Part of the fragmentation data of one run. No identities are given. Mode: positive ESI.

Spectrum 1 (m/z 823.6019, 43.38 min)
[202.0898]=0.031 | [283.2480]=0.076 | [284.1987]=0.175 | [340.3696]=0.670 | [366.4174]=0.027 | [402.2597]=0.157 | [422.4314]=0.031 | [567.4747]=0.087 | [583.6415]=0.046 | [623.5924]=1.000 | [649.6356]=0.031 | [705.6708]=0.198 | [723.6906]=0.209 | [805.7360]=0.032

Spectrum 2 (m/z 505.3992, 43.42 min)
[221.2134]=0.035 | [283.1927]=0.066 | [351.3879]=0.025 | [363.4403]=0.027 | [375.3707]=0.034 | [377.3885]=0.043 | [405.3665]=0.025 | [407.4069]=0.165 | [417.2495]=0.055 | [431.6529]=0.040 | [445.5068]=0.104 | [449.4229]=0.054 | [459.5417]=0.048 | [477.5586]=0.024 | [487.5111]=1.000 | [488.5124]=0.065 | [489.2458]=0.023 | [497.1179]=0.096

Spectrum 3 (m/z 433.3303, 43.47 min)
[85.0938]=0.344 | [99.1171]=0.155 | [127.1175]=0.545 | [141.0938]=0.626 | [149.0002]=0.244 | [179.1387]=0.026 | [211.0309]=0.022 | [275.1284]=1.000 | [289.1126]=0.997 | [293.2138]=0.182 | [307.1805]=0.168 | [319.0125]=0.034 | [320.9861]=0.234 | [322.9903]=0.163 | [397.3586]=0.026 | [414.4380]=0.022 | [415.3994]=0.291 | [416.3423]=0.078

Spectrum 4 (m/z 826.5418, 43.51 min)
[184.0074]=0.383 | [284.2924]=0.082 | [341.4197]=0.179 | [558.6226]=0.084 | [624.5753]=0.152 | [625.6846]=0.177 | [626.6330]=0.401 | [641.6379]=0.214 | [708.7612]=0.128 | [725.7902]=0.082 | [739.6842]=0.183 | [741.5869]=0.218 | [767.6516]=0.354 | [768.6515]=0.136 | [783.5891]=0.113 | [790.8101]=0.109 | [792.6942]=0.199 | [808.6189]=1.000

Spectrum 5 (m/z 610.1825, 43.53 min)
[149.0444]=0.451 | [167.0548]=0.125 | [184.0729]=0.053 | [221.0837]=0.514 | [225.0422]=0.069 | [227.1996]=0.034 | [239.0942]=0.315 | [266.9980]=0.126 | [268.9779]=0.035 | [281.0503]=0.277 | [285.0088]=0.962 | [299.0608]=0.489 | [326.9638]=0.036 | [344.9752]=0.159 | [355.0690]=1.000 | [400.9834]=0.246 | [415.0349]=0.091 | [418.9942]=0.169

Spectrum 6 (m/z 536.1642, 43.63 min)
[104.1068]=0.031 | [147.0653]=0.031 | [149.0446]=0.522 | [167.0551]=0.142 | [221.0839]=0.096 | [223.0631]=0.103 | [225.0426]=0.033 | [239.0945]=0.065 | [281.0506]=0.617 | [299.0611]=1.000 | [326.9648]=0.050 | [341.0169]=0.085 | [344.9758]=0.207 | [355.0685]=0.027 | [359.0278]=0.165 | [415.0356]=0.457 | [503.1068]=0.031

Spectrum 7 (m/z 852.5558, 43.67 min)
[184.1487]=0.116 | [287.0004]=0.489 | [311.3456]=0.071 | [461.4792]=0.062 | [585.5420]=0.070 | [597.4449]=0.154 | [667.7588]=0.189 | [711.6299]=0.064 | [740.5225]=0.060 | [765.6117]=1.000 | [791.5895]=0.060 | [792.6902]=0.101 | [793.6512]=0.198 | [794.7898]=0.110 | [816.7877]=0.076 | [820.5869]=0.070 | [834.6021]=0.441 | [835.6151]=0.282

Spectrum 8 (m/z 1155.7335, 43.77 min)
[415.3143]=0.344 | [563.1493]=0.451 | [581.2476]=0.367 | [752.7797]=0.289 | [816.5519]=0.354 | [827.2999]=0.300 | [833.7141]=0.307 | [835.7069]=0.456 | [871.6393]=0.303 | [997.7437]=0.366 | [1015.5830]=0.475 | [1068.6910]=0.366 | [1095.2971]=0.347 | [1117.8295]=0.583 | [1127.4773]=0.654 | [1131.5111]=0.324 | [1137.8527]=1.000 | [1138.6101]=0.360

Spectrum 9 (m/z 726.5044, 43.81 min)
[184.0354]=1.000 | [184.8239]=0.031 | [542.7514]=0.022 | [606.6216]=0.021 | [627.6064]=0.104 | [628.5707]=0.090 | [666.6228]=0.150 | [667.5822]=0.083 | [668.6262]=0.027 | [707.7804]=0.026 | [708.7551]=0.045 | [709.6177]=0.030

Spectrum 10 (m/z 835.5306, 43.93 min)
[184.0865]=0.084 | [355.2854]=0.154 | [356.2195]=0.232 | [475.3442]=0.547 | [479.3259]=0.292 | [497.3471]=0.614 | [549.5935]=0.086 | [575.7015]=0.205 | [650.6291]=1.000 | [652.5655]=0.120 | [741.7025]=0.083 | [748.7301]=0.628 | [750.6504]=0.621 | [775.6746]=0.308 | [776.6876]=0.909 | [803.7882]=0.110 | [817.8383]=0.590 | [818.7498]=0.095

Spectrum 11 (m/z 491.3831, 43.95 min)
[123.1302]=0.082 | [125.1203]=0.022 | [137.1585]=0.031 | [151.1160]=0.058 | [221.1927]=0.021 | [271.1181]=0.024 | [293.3546]=0.022 | [391.2939]=0.024 | [403.3355]=0.047 | [431.4833]=0.207 | [434.4740]=0.045 | [435.4237]=0.032 | [445.5023]=0.072 | [455.4796]=0.161 | [456.5164]=0.024 | [473.5170]=1.000 | [474.3970]=0.079 | [483.1304]=0.037

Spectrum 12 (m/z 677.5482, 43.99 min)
[124.9996]=0.023 | [184.0728]=1.000 | [185.0765]=0.276 | [186.0773]=0.121

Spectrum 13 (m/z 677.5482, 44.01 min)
[184.0698]=1.000 | [185.0590]=0.304 | [186.0605]=0.137 | [555.5176]=0.021 | [658.6879]=0.026 | [659.6538]=0.145

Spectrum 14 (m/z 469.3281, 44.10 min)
[171.1012]=0.058 | [227.2184]=0.056 | [267.2878]=0.057 | [329.2846]=1.000 | [330.3036]=0.085 | [339.3123]=0.118 | [369.4247]=0.058 | [381.4052]=0.086 | [392.7630]=0.059 | [408.4425]=0.063 | [409.4488]=0.270 | [411.4173]=0.074 | [413.1348]=0.141 | [427.4616]=0.067 | [433.4165]=0.076 | [451.4893]=0.752 | [452.4621]=0.563 | [460.7944]=0.137

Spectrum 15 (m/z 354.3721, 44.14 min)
[103.0664]=0.105 | [175.1355]=0.047 | [211.1351]=0.032 | [267.0591]=0.109 | [268.3136]=0.062 | [284.3018]=1.000 | [285.2616]=0.048 | [294.2983]=0.035 | [295.3456]=0.049 | [296.3346]=0.050 | [298.2765]=0.059 | [308.3114]=0.122 | [312.3636]=0.233 | [313.2675]=0.033 | [318.3079]=0.102 | [319.3126]=0.035 | [336.3547]=0.524 | [337.2819]=0.210

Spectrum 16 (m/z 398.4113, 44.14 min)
[97.1011]=0.068 | [100.0755]=0.046 | [102.0913]=0.086 | [109.1003]=0.041 | [111.1164]=0.042 | [118.0501]=0.045 | [121.1010]=0.045 | [123.1160]=0.048 | [213.0546]=0.057 | [268.2993]=0.151 | [338.3394]=0.114 | [342.3691]=0.074 | [350.3738]=0.040 | [352.3102]=0.057 | [352.3598]=0.070 | [356.3795]=0.044 | [368.3878]=0.481 | [380.3889]=1.000

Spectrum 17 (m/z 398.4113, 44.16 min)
[199.1072]=0.024 | [269.2585]=0.024 | [281.2629]=0.025 | [283.2979]=0.022 | [299.2047]=0.219 | [300.3388]=0.021 | [309.3862]=0.022 | [324.3908]=0.030 | [341.3278]=0.029 | [342.3684]=0.106 | [352.4175]=0.148 | [370.4342]=0.030 | [380.4521]=1.000 | [381.4204]=0.510

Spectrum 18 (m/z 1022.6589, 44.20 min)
[430.9357]=0.193 | [536.5691]=0.319 | [557.4623]=0.179 | [680.7764]=0.244 | [698.7083]=0.542 | [719.6559]=0.221 | [836.7284]=0.209 | [839.8962]=0.201 | [860.8224]=0.363 | [867.0885]=0.310 | [892.7137]=0.246 | [949.6160]=0.389 | [952.8685]=0.211 | [959.8026]=0.182 | [1000.7610]=0.220 | [1004.8162]=0.667 | [1005.7908]=1.000 | [1006.6643]=0.229

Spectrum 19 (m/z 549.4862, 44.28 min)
[135.0304]=0.063 | [209.1415]=0.050 | [219.2421]=0.072 | [237.2247]=0.253 | [239.2318]=0.108 | [265.3033]=0.046 | [267.2361]=0.036 | [293.2903]=0.034 | [313.3007]=0.742 | [437.2669]=0.089 | [475.4958]=0.048 | [489.5563]=0.058 | [491.5542]=0.042 | [493.3563]=1.000 | [513.4881]=0.045 | [530.8281]=0.069 | [531.5818]=0.283 | [532.5153]=0.050

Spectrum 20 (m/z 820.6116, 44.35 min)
[227.1413]=0.786 | [255.1623]=1.000 | [481.3443]=0.020 | [487.4230]=0.027 | [515.4977]=0.021 | [635.6351]=0.026 | [761.5874]=0.023 | [802.7407]=0.079 | [803.6534]=0.338

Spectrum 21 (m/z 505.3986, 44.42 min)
[221.1881]=0.050 | [319.3322]=0.043 | [333.3728]=0.068 | [392.4381]=0.030 | [401.4178]=0.035 | [407.3890]=0.063 | [417.3781]=0.060 | [431.5152]=0.037 | [445.4938]=0.065 | [447.4280]=0.118 | [448.4532]=0.142 | [449.3344]=0.266 | [459.5554]=0.072 | [462.7260]=0.048 | [469.4970]=0.097 | [477.5189]=0.032 | [487.4939]=1.000 | [488.7391]=0.049

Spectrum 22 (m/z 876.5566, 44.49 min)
[286.9179]=0.213 | [481.5678]=0.989 | [534.6174]=0.210 | [547.6059]=0.764 | [575.7760]=0.904 | [577.6497]=0.170 | [616.6421]=0.159 | [691.7122]=0.528 | [724.7400]=0.189 | [776.6143]=0.168 | [813.5503]=0.167 | [816.7631]=0.199 | [817.6691]=0.331 | [818.7780]=1.000 | [840.7590]=0.172 | [858.0527]=0.408 | [858.7715]=0.961 | [859.7437]=0.875

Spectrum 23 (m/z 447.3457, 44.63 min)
[85.1034]=0.332 | [99.0611]=0.244 | [141.0677]=0.981 | [149.0371]=0.079 | [166.9947]=0.039 | [289.0647]=0.894 | [307.1831]=1.000 | [429.4634]=0.032 | [431.0119]=0.024

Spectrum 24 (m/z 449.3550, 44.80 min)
[85.1076]=0.168 | [86.1071]=0.078 | [99.0830]=0.102 | [100.0913]=0.083 | [123.1182]=0.125 | [141.1219]=0.441 | [142.1481]=0.344 | [143.1000]=0.103 | [289.1393]=0.171 | [290.2070]=0.403 | [291.1836]=0.389 | [307.2277]=0.124 | [308.2205]=0.345 | [309.2145]=0.375 | [391.4188]=0.248 | [413.4366]=0.091 | [430.4657]=0.101 | [431.4347]=1.000

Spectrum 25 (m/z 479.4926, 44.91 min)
[140.0939]=1.000 | [210.0828]=0.024 | [308.3713]=0.088 | [309.3429]=0.052 | [348.3942]=0.021 | [419.3897]=0.037 | [421.4189]=0.032 | [423.4112]=0.075 | [433.5056]=0.259 | [434.5344]=0.051 | [443.4717]=0.032 | [447.5465]=0.022 | [461.5007]=0.428 | [462.4499]=0.077

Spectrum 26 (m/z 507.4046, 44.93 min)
[225.1744]=0.028 | [323.3724]=0.024 | [328.3949]=0.050 | [329.3851]=0.083 | [335.3331]=0.027 | [351.3844]=0.035 | [409.2426]=0.040 | [419.2737]=0.033 | [447.4398]=0.084 | [448.5092]=0.090 | [449.4863]=0.060 | [451.4974]=0.073 | [461.5584]=0.049 | [471.5180]=0.089 | [475.6762]=0.037 | [477.4511]=0.029 | [489.5256]=1.000 | [490.3978]=0.091

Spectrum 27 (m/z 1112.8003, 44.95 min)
[155.0694]=0.023 | [227.1998]=0.967 | [255.2308]=0.173 | [283.2623]=1.000

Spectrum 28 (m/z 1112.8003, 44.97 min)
[227.0686]=0.223 | [255.2910]=0.122 | [283.2358]=1.000 | [309.3016]=0.021 | [311.2723]=0.043 | [359.3087]=0.027 | [415.4083]=0.029 | [1095.1770]=0.038 | [1095.8546]=0.221

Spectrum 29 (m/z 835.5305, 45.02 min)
[149.0448]=0.045 | [184.0729]=1.000 | [185.0765]=0.120 | [223.0879]=0.032 | [299.0594]=0.038 | [301.0562]=0.037 | [309.2797]=0.048 | [340.2932]=0.038 | [355.0651]=0.071 | [357.0658]=0.058 | [387.1573]=0.032 | [429.1165]=0.034 | [567.4370]=0.081 | [578.9570]=0.036 | [649.5319]=0.037 | [650.5201]=0.149 | [652.5984]=0.038 | [748.4947]=0.106

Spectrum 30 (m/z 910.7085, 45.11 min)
[283.1185]=0.054 | [299.0166]=0.047 | [311.1495]=0.066 | [339.3886]=0.043 | [368.3633]=0.087 | [648.5851]=0.081 | [649.5774]=0.172 | [650.5871]=1.000 | [651.5933]=0.115 | [668.6234]=0.075 | [725.7122]=0.083 | [779.7380]=0.039 | [823.6602]=0.041 | [840.5614]=0.045 | [875.8947]=0.047 | [878.7349]=0.049 | [892.9272]=0.109 | [893.7365]=0.082

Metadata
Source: Homo sapiens
MS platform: LTQ Orbitrap Velos
Sample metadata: material: primary lung fibroblasts; time: 48 h; method: lipidomics LC-MS/MS, HSST3 column, positive mode; treatment: mock infection (control)
Dataset: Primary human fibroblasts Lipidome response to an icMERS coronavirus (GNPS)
